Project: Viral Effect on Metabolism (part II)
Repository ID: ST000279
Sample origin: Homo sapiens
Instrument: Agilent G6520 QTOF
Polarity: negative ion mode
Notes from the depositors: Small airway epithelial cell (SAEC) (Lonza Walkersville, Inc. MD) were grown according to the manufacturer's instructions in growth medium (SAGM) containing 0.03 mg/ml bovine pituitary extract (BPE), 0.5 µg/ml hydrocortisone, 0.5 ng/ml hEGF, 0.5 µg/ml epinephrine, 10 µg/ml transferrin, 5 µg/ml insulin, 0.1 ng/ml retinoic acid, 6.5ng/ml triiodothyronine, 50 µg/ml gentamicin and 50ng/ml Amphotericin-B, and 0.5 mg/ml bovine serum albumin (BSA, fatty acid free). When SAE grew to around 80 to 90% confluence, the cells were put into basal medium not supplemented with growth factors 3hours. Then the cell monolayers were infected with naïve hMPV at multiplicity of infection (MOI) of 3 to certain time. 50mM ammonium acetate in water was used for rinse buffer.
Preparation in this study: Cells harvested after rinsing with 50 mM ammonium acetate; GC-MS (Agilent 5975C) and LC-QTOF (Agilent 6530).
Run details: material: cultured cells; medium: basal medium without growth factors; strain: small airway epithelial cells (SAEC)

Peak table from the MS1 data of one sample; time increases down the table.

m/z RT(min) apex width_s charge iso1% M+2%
265.028 6.70 1.7e3 51 - - -
165.023 6.70 1.3e3 25 - - -
235.000 6.70 1.2e3 23 - - -
186.975 6.70 1.0e3 74 - - -
285.264 6.70 1.0e3 17 - - -
98.952 6.72 1.3e3 156 - - -
194.939 6.73 1.8e3 167 - - -
194.986 6.75 1.3e3 38 - - -
196.995 6.75 1.1e3 19 - - -
263.103 6.77 1.2e3 16 - - -
327.014 6.78 1.5e3 29 - - -
271.016 6.78 1.3e3 12 - - -
447.271 6.78 1.1e3 37 - - -
372.110 6.78 1.0e3 39 - - -
312.987 6.78 9.8e2 46 - - -
263.043 6.80 2.0e3 41 - - -
267.079 6.82 1.3e3 17 - - -
354.853 6.82 1.1e3 117 - - -
255.027 6.83 2.6e3 96 - - -
291.099 6.83 1.5e3 16 - - -
276.048 6.85 1.2e3 24 - - -
94.981 6.85 1.1e3 55 - - -
341.024 6.85 1.0e3 24 - - -
894.944 6.87 1.6e3 223 - - -
316.062 6.87 1.3e3 47 - - -
116.999 6.87 1.2e3 17 - - -
341.028 6.87 1.1e3 21 - - -
347.085 6.87 9.9e2 9 - - -
289.072 6.88 1.2e3 12 - - -
344.985 6.90 1.4e3 31 - - -
969.001 6.90 1.1e3 143 - - -
432.260 6.90 1.1e3 34 - - -
257.046 6.92 2.1e3 47 - - -
416.267 6.92 1.3e3 106 - - -
607.376 6.92 1.1e3 6 - - -
269.045 6.95 1.5e3 14 - - -
271.016 6.97 1.3e3 9 - - -
194.056 6.98 1.7e3 87 - - -
365.109 6.98 1.5e3 94 - - -
242.175 6.98 1.4e3 40 - - -
262.073 7.00 1.7e3 99 - - -
269.247 7.00 1.2e3 64 - - -
261.057 7.02 2.0e3 42 - - -
188.939 7.02 1.9e3 100 - - -
351.093 7.02 1.5e3 46 - - -
307.014 7.02 1.5e3 37 - - -
347.010 7.02 1.3e3 36 - - -
392.136 7.02 1.1e3 41 - - -
156.952 7.03 1.1e3 27 - - -
414.252 7.03 1.1e3 146 - - -
267.083 7.05 1.5e3 25 - - -
318.147 7.05 1.0e3 36 - - -
212.071 7.08 9.8e2 18 - - -
341.107 7.12 1.3e3 18 - - -
352.036 7.12 1.1e3 43 - - -
237.089 7.12 1.1e3 39 - - -
330.980 7.13 2.6e3 205 - - -
248.049 7.13 2.0e3 43 - - -
210.916 7.15 1.1e3 29 - - -
257.045 7.20 1.6e3 39 - - -
365.263 7.20 1.5e3 88 - - -
287.095 7.20 1.4e3 13 - - -
345.089 7.22 2.2e3 100 - - -
327.015 7.22 1.4e3 28 - - -
316.063 7.22 1.4e3 12 - - -
250.035 7.22 1.0e3 33 - - -
165.022 7.22 1.0e3 16 - - -
351.092 7.23 1.6e3 17 - - -
447.270 7.23 9.9e2 69 - - -
232.922 7.25 1.3e3 22 - - -
173.957 7.27 1.5e3 105 - - -
271.016 7.27 1.4e3 22 - - -
347.011 7.27 1.1e3 39 - - -
233.001 7.28 2.1e3 19 - - -
235.181 7.28 2.0e3 61 - - -
300.113 7.28 1.0e3 37 - - -
269.043 7.30 1.6e3 23 - - -
262.073 7.30 1.2e3 7 - - -
271.023 7.30 1.2e3 8 - - -
112.985 7.32 1.2e3 27 - - -
136.937 7.33 2.3e3 173 - - -
316.071 7.33 1.2e3 11 - - -
372.109 7.35 1.3e3 32 - - -
195.046 7.35 1.2e3 5 - - -
211.065 7.37 2.4e3 160 - - -
220.065 7.37 1.5e3 129 - - -
158.082 7.37 1.3e3 74 - - -
414.252 7.37 1.0e3 26 - - -
138.942 7.38 2.3e3 88 - - -
580.963 7.38 1.0e3 119 - - -
194.988 7.40 1.3e3 123 - - -
289.074 7.40 1.2e3 31 - - -
276.050 7.42 1.8e3 32 - - -
291.101 7.42 1.4e3 28 - - -
140.033 7.42 1.3e3 17 - - -
234.046 7.42 1.1e3 12 - - -
117.061 7.42 1.0e3 26 - - -
144.994 7.43 1.1e3 38 - - -
352.855 7.43 1.1e3 95 - - -
165.021 7.43 1.1e3 52 - - -
174.956 7.45 1.2e3 45 - - -
262.073 7.47 1.4e3 18 - - -
307.015 7.47 1.3e3 6 - - -
267.083 7.47 1.1e3 5 - - -
190.054 7.48 1.7e3 69 - - -
341.019 7.48 9.9e2 11 - - -
124.007 7.50 2.0e3 41 - - -
273.006 7.50 1.8e3 10 - - -
263.041 7.50 1.7e3 13 - - -
433.295 7.50 1.1e3 8 - - -
330.120 7.53 2.2e3 19 - - -
388.132 7.55 1.1e3 42 - - -
365.095 7.55 1.1e3 11 - - -
449.129 7.57 1.1e3 8 - - -
244.986 7.57 1.1e3 36 - - -
273.010 7.58 1.3e3 25 - - -
341.106 7.58 1.0e3 12 - - -
223.014 7.60 1.7e3 24 - - -
287.101 7.60 1.3e3 27 - - -
74.025 7.62 2.3e3 33 - - -
344.983 7.62 1.1e3 20 - - -
132.997 7.62 1.1e3 25 - - -
359.068 7.63 2.1e3 46 1 32 -
444.972 7.63 1.7e3 81 - - -
391.094 7.63 1.2e3 23 - - -
124.995 7.65 2.1e3 53 - - -
267.083 7.65 1.2e3 9 - - -
138.019 7.67 1.2e3 110 - - -
375.119 7.68 2.4e3 43 - - -
331.089 7.68 1.8e3 4 - - -
287.099 7.68 1.4e3 10 - - -
706.993 7.68 1.2e3 285 - - -
129.089 7.70 1.3e3 60 - - -
257.049 7.72 1.1e3 10 - - -
344.096 7.73 1.4e3 28 - - -
319.026 7.77 1.9e3 50 - - -
279.005 7.77 9.8e2 33 - - -
449.126 7.78 1.4e3 33 - - -
237.091 7.78 1.2e3 61 - - -
291.125 7.83 1.7e3 41 - - -
287.101 7.83 1.3e3 33 - - -
499.136 7.83 1.1e3 30 - - -
384.143 7.85 2.5e3 43 1 19 -
373.059 7.85 1.8e3 12 - - -
389.033 7.85 1.3e3 31 - - -
331.086 7.88 2.5e3 35 - - -
223.013 7.88 1.6e3 30 - - -
129.049 7.90 1.9e3 21 - - -
513.110 7.90 1.4e3 34 - - -
275.106 7.92 1.1e3 21 - - -
244.997 7.92 1.0e3 12 - - -
483.168 7.92 1.0e3 8 - - -
498.139 7.93 1.9e3 34 - - -
435.116 7.93 1.2e3 28 1 34 -
666.192 7.93 1.1e3 17 - - -
389.030 7.95 1.1e3 10 - - -
341.009 7.95 1.1e3 26 - - -
249.033 7.97 2.8e3 5 - - -
519.118 7.97 2.1e3 36 - - -
498.223 7.97 1.4e3 40 - - -
833.237 7.98 1.3e3 29 - - -
135.971 7.98 1.3e3 43 - - -
267.077 7.98 1.1e3 19 - - -
192.070 7.98 1.0e3 8 - - -
336.100 8.00 1.3e3 37 - - -
426.155 8.00 1.2e3 40 - - -
439.185 8.02 1.3e3 35 - - -
427.181 8.02 1.0e3 12 - - -
265.147 8.03 1.8e3 139 - - -
359.127 8.03 1.6e3 37 - - -
218.994 8.03 1.5e3 31 - - -
650.216 8.03 1.1e3 35 - - -
315.117 8.05 2.4e3 43 - - -
817.264 8.05 1.2e3 30 - - -
229.046 8.05 1.1e3 28 - - -
347.009 8.05 1.1e3 54 - - -
388.815 8.05 1.0e3 29 - - -
503.145 8.07 2.8e3 38 - - -
344.980 8.07 1.3e3 26 - - -
455.183 8.07 1.3e3 26 - - -
184.022 8.07 1.0e3 15 - - -
168.046 8.08 2.9e3 48 - - -
694.956 8.08 1.4e3 76 - - -
430.979 8.13 1.7e3 11 - - -
263.036 8.17 2.3e3 39 - - -
389.036 8.17 1.5e3 8 - - -
359.126 8.17 1.3e3 5 - - -
176.983 8.17 1.1e3 52 - - -
386.817 8.18 1.1e3 104 - - -
344.096 8.18 1.1e3 11 - - -
557.090 8.18 1.0e3 31 - - -
275.103 8.18 1.0e3 19 - - -
129.048 8.20 1.6e3 29 - - -
480.969 8.23 1.4e3 92 - - -
539.121 8.25 2.3e3 17 1 23 54
124.995 8.25 2.0e3 26 - - -
389.040 8.25 1.7e3 22 - - -
555.095 8.27 1.8e3 41 1 28 -
275.105 8.27 1.1e3 28 - - -
225.003 8.27 1.1e3 25 - - -
375.124 8.28 1.1e3 4 - - -
444.991 8.30 2.1e3 22 - - -
446.999 8.32 1.2e3 27 - - -
372.073 8.32 1.1e3 17 - - -
344.984 8.32 1.1e3 9 - - -
206.022 8.33 1.1e3 21 - - -
194.056 8.35 1.3e3 17 - - -
351.075 8.35 1.2e3 4 - - -
146.174 8.35 1.2e3 62 - - -
311.170 8.35 9.9e2 5 - - -
263.043 8.42 2.0e3 14 - - -
661.368 8.42 1.2e3 24 - - -
344.979 8.42 1.2e3 30 - - -
429.028 8.45 2.4e3 26 - - -
343.100 8.47 1.1e3 23 - - -
220.993 8.50 2.1e3 25 - - -
318.936 8.50 1.2e3 34 - - -
262.975 8.52 2.2e3 27 - - -
269.247 8.52 1.4e3 84 - - -
119.135 8.52 1.4e3 11 - - -
262.064 8.53 1.1e3 4 - - -
388.131 8.55 1.5e3 26 - - -
168.045 8.55 1.1e3 8 - - -
191.020 8.57 1.2e3 37 - - -
121.032 8.57 1.2e3 7 - - -
320.932 8.57 1.1e3 4 - - -
461.273 8.57 1.0e3 18 - - -
635.356 8.58 1.5e3 19 - - -
251.069 8.60 1.6e3 19 - - -
494.969 8.60 1.2e3 30 - - -
129.089 8.60 1.0e3 8 - - -
311.167 8.62 1.2e3 16 - - -
387.051 8.62 1.2e3 15 - - -
262.063 8.65 1.5e3 6 - - -
202.055 8.65 1.4e3 14 - - -
317.090 8.65 1.3e3 9 - - -
253.016 8.65 1.1e3 6 - - -
341.027 8.67 9.8e2 23 - - -
320.935 8.68 1.3e3 16 - - -
322.110 8.70 1.1e3 28 - - -
405.071 8.72 1.6e3 22 - - -
444.973 8.72 1.3e3 41 - - -
502.244 8.72 1.0e3 15 - - -
486.250 8.72 1.0e3 61 - - -
189.035 8.73 1.1e3 9 - - -
388.129 8.75 1.9e3 28 - - -
535.170 8.75 1.1e3 47 - - -
277.053 8.77 1.4e3 35 - - -
307.006 8.77 1.3e3 15 - - -
413.109 8.78 1.4e3 24 1 33 -
318.063 8.78 1.2e3 13 - - -
461.265 8.78 1.1e3 21 1 42 -
287.097 8.78 1.0e3 16 - - -
339.034 8.80 2.5e3 39 1 26 -
258.920 8.80 1.1e3 30 - - -
164.836 8.80 1.1e3 21 - - -
661.368 8.80 1.1e3 63 - - -
502.249 8.82 1.2e3 21 - - -
265.026 8.85 1.1e3 21 - - -
427.125 8.85 1.0e3 46 - - -
152.038 8.85 1.0e3 12 - - -
262.060 8.87 2.1e3 47 - - -
265.147 8.87 1.5e3 35 - - -
210.931 8.87 1.0e3 17 - - -
208.934 8.88 2.0e3 30 - - -
276.049 8.90 2.8e3 46 - - -
199.804 8.90 2.4e3 50 - - -
316.062 8.90 2.3e3 24 - - -
164.835 8.90 1.6e3 51 - - -
341.032 8.90 1.3e3 43 - - -
195.032 8.90 1.3e3 18 - - -
421.098 8.90 1.2e3 8 - - -
489.271 8.90 1.1e3 21 - - -
287.103 8.90 9.8e2 27 - - -
262.058 8.92 2.5e3 14 - - -
269.979 8.92 1.9e3 26 - - -
331.100 8.92 1.3e3 14 - - -
134.865 8.92 1.2e3 11 - - -
423.093 8.92 1.1e3 19 - - -
487.279 8.93 1.9e3 55 - - -
470.250 8.93 1.7e3 57 - - -
161.998 8.95 1.2e3 12 - - -
195.036 8.95 1.1e3 36 - - -
167.043 8.95 1.0e3 8 - - -
135.970 8.95 1.0e3 34 - - -
316.064 8.97 2.1e3 32 - - -
365.029 8.97 1.6e3 30 - - -
175.162 8.97 1.1e3 45 - - -
136.891 8.97 1.0e3 43 - - -
176.985 8.97 1.0e3 14 - - -
94.925 8.98 2.5e3 43 - - -
268.800 8.98 1.9e3 20 - - -
347.086 8.98 1.7e3 53 - - -
258.921 8.98 1.3e3 36 - - -
137.035 9.00 2.1e3 48 - - -
270.798 9.00 1.6e3 21 - - -
317.092 9.00 1.6e3 25 - - -
119.135 9.00 1.3e3 5 - - -
233.001 9.00 1.2e3 33 - - -
170.833 9.00 1.2e3 24 - - -
236.061 9.00 1.0e3 19 - - -
325.017 9.02 2.0e3 16 - - -
161.994 9.02 1.7e3 22 - - -
270.976 9.02 1.6e3 45 - - -
266.803 9.02 1.3e3 21 - - -
663.357 9.02 1.1e3 56 - - -
152.883 9.03 2.0e3 19 - - -
150.886 9.03 1.8e3 29 - - -
388.134 9.03 1.6e3 23 - - -
307.008 9.05 1.3e3 25 - - -
221.014 9.05 1.2e3 31 - - -
437.105 9.05 1.0e3 19 - - -
277.051 9.07 1.4e3 14 - - -
271.994 9.07 1.4e3 8 - - -
472.244 9.07 1.1e3 61 - - -
160.062 9.07 1.1e3 48 - - -
413.108 9.08 1.6e3 37 - - -
188.044 9.08 1.5e3 9 - - -
605.997 9.08 1.4e3 533 - - -
134.894 9.10 2.3e3 77 - - -
192.033 9.10 1.9e3 32 - - -
484.897 9.10 1.1e3 14 - - -
244.986 9.10 1.1e3 53 - - -
431.169 9.10 1.1e3 9 - - -
235.182 9.10 9.8e2 21 - - -
474.106 9.12 1.6e3 11 - - -
486.894 9.12 1.4e3 15 - - -
430.967 9.12 1.3e3 24 - - -
468.924 9.13 2.7e3 21 - - -
1177.237 9.13 2.4e3 5 - - -
428.942 9.13 1.7e3 8 - - -
530.059 9.13 1.5e3 14 - - -
635.353 9.13 1.4e3 40 1 39 -
356.006 9.13 1.3e3 6 - - -
339.202 9.13 1.2e3 10 - - -
271.154 9.13 9.8e2 21 - - -
419.085 9.15 2.3e3 69 - - -
472.920 9.15 1.9e3 28 - - -
428.938 9.15 1.7e3 34 - - -
472.099 9.17 2.8e3 18 1 34 -
368.982 9.18 2.9e3 36 - - -
687.020 9.18 1.3e3 32 - - -
706.993 9.18 1.0e3 76 - - -
629.061 9.20 2.7e3 33 - - -
674.225 9.20 2.0e3 9 - - -
426.939 9.20 1.5e3 34 - - -
356.008 9.20 1.5e3 37 - - -
535.163 9.20 1.2e3 21 - - -
532.062 9.20 1.0e3 13 - - -
180.993 9.22 1.7e3 25 - - -
288.988 9.22 1.3e3 13 - - -
119.135 9.22 1.2e3 56 - - -
318.054 9.22 1.1e3 11 - - -
370.979 9.23 1.9e3 39 - - -
405.070 9.23 1.7e3 43 - - -
474.118 9.23 1.6e3 22 - - -
311.168 9.23 1.4e3 65 - - -
394.974 9.23 1.2e3 28 - - -
202.053 9.25 2.3e3 27 - - -
674.221 9.27 2.1e3 25 - - -
689.016 9.27 1.4e3 34 - - -
275.052 9.28 1.3e3 40 - - -
204.088 9.28 1.2e3 29 - - -
415.145 9.28 1.2e3 7 - - -
205.018 9.28 1.1e3 22 - - -
958.973 9.28 1.0e3 59 - - -
112.985 9.30 1.2e3 145 - - -
413.052 9.30 1.1e3 14 - - -
235.178 9.32 1.2e3 17 - - -
573.101 9.33 2.6e3 32 - - -
1035.305 9.35 1.9e3 67 - - -
387.056 9.35 9.9e2 46 - - -
501.170 9.38 2.9e3 68 - - -
241.215 9.38 1.8e3 15 - - -
413.044 9.38 1.1e3 6 - - -
114.021 9.40 1.3e3 44 - - -
572.105 9.40 1.1e3 34 - - -
236.062 9.40 1.1e3 10 - - -
113.035 9.42 1.8e3 44 - - -
457.150 9.42 1.5e3 30 - - -
956.974 9.43 2.5e3 71 - - -
479.184 9.43 2.0e3 28 - - -
452.151 9.43 1.6e3 30 - - -
388.820 9.47 1.1e3 45 - - -
309.081 9.48 2.8e3 72 - - -
235.074 9.48 2.0e3 24 - - -
531.214 9.48 9.8e2 11 - - -
631.058 9.50 2.1e3 35 - - -
114.023 9.50 1.1e3 12 - - -
732.997 9.50 1.0e3 19 - - -
617.084 9.52 2.9e3 32 - - -
616.087 9.53 2.4e3 31 - - -
204.088 9.53 9.9e2 15 - - -
833.181 9.55 1.8e3 35 1 42 -
1091.265 9.55 1.1e3 39 - - -
729.004 9.55 1.1e3 18 - - -
265.148 9.55 1.1e3 38 - - -
414.962 9.57 2.4e3 35 - - -
874.171 9.57 2.3e3 22 - - -
731.000 9.57 2.0e3 17 - - -
